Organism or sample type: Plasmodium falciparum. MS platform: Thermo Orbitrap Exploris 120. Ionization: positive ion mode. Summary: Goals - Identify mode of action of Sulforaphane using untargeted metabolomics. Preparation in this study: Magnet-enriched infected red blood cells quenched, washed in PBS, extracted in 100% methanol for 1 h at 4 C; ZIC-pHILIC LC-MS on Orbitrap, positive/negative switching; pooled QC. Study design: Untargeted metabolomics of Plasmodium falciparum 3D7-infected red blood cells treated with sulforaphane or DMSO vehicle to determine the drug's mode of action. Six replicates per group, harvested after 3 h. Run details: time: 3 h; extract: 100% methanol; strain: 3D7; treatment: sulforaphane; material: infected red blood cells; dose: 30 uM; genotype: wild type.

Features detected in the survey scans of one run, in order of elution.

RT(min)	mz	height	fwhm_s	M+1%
9.73	344.091	1.0e6	16	14
9.73	244.129	5.8e5	13	-
9.73	104.107	5.6e5	9	-
9.73	225.132	5.2e5	61	-
9.73	230.158	3.7e5	12	-
9.73	370.172	3.5e5	17	-
9.74	160.097	5.0e5	18	-
9.74	267.120	4.7e5	10	-
9.74	116.067	4.4e5	7	-
9.74	190.013	2.0e5	8	-
9.76	513.126	4.2e5	15	-
9.76	481.246	2.4e5	15	-
9.76	474.104	2.4e5	13	-
9.76	342.265	2.3e5	31	-
9.76	219.019	2.1e5	11	-
9.77	501.115	8.7e5	13	27
9.77	760.312	5.6e5	5	-
9.77	231.134	3.9e5	25	-
9.77	278.117	3.5e5	16	-
9.77	252.144	3.1e5	49	-
9.79	212.089	6.6e5	19	-
9.79	488.297	3.4e5	10	-
9.79	542.141	2.5e5	15	-
9.79	202.217	2.4e5	39	-
9.80	133.133	7.3e5	74	-
9.80	446.261	6.2e5	17	22
9.80	684.582	4.8e5	10	-
9.80	454.848	4.1e5	20	-
9.80	855.476	3.3e5	9	-
9.80	729.245	2.5e5	9	-
9.80	370.165	2.4e5	9	-
9.82	166.089	1.9e6	28	-
9.82	342.239	6.4e5	10	-
9.82	340.277	3.9e5	20	-
9.82	566.428	3.3e5	50	-
9.82	498.281	3.1e5	10	-
9.82	679.561	2.4e5	11	-
9.82	143.081	2.0e5	22	-
9.83	173.092	4.8e5	17	-
9.83	223.634	4.3e5	17	-
9.83	340.747	3.4e5	29	-
9.83	855.226	3.1e5	4	-
9.83	235.689	3.0e5	57	-
9.83	322.107	2.4e5	17	-
9.85	348.257	3.7e5	7	-
9.85	170.092	3.3e5	34	-
9.85	229.182	3.1e5	22	-
9.85	329.154	2.6e5	15	-
9.86	256.104	6.9e5	17	-
9.86	256.082	3.8e5	15	-
9.88	257.097	3.9e5	17	-
9.89	466.188	3.4e5	19	-
9.92	74.096	1.4e6	34	-
9.92	340.273	7.9e5	26	-
9.92	227.183	4.3e5	28	-
9.92	340.241	4.1e5	15	-
9.92	213.178	3.4e5	23	-
9.92	247.058	2.6e5	13	-
9.92	233.915	2.3e5	45	-
9.92	277.083	2.2e5	18	-
9.92	344.291	2.1e5	60	-
9.96	200.176	9.5e5	17	19
9.96	445.165	9.4e5	55	-
9.96	340.246	8.3e5	54	-
9.96	387.125	4.6e5	15	-
9.96	349.118	4.1e5	20	-
9.96	352.147	3.2e5	12	-
9.96	162.108	2.3e5	9	-
9.96	259.092	2.2e5	13	-
9.96	369.239	2.1e5	18	-
9.96	359.233	2.0e5	6	-
9.97	89.071	1.1e6	56	-
9.97	418.291	8.2e5	49	-
9.97	684.383	5.0e5	4	-
9.97	461.139	2.5e5	43	-
9.97	314.220	2.2e5	20	-
9.97	350.268	2.2e5	4	-
9.97	340.286	2.1e5	10	-
9.99	703.500	6.3e5	29	-
9.99	340.775	3.2e5	6	-
9.99	526.874	2.2e5	28	-
9.99	299.221	2.0e5	29	-
10.00	328.133	1.7e6	14	-
10.00	234.108	2.3e5	20	-
10.00	302.565	2.3e5	26	-
10.02	203.103	3.8e5	17	-
10.03	762.601	4.4e5	10	-
10.03	846.385	2.9e5	12	-
10.03	351.752	2.2e5	34	-
10.03	184.144	2.0e5	8	-
10.05	366.133	8.3e5	13	-
10.05	340.246	7.2e5	27	43
10.05	684.483	5.6e5	7	-
10.05	227.168	4.3e5	69	-
10.05	77.944	2.2e5	35	-
10.05	378.151	2.2e5	12	-
10.06	538.218	7.7e5	12	32
10.06	435.332	2.7e5	25	-
10.06	229.182	2.6e5	12	-
10.06	174.128	2.1e5	11	-
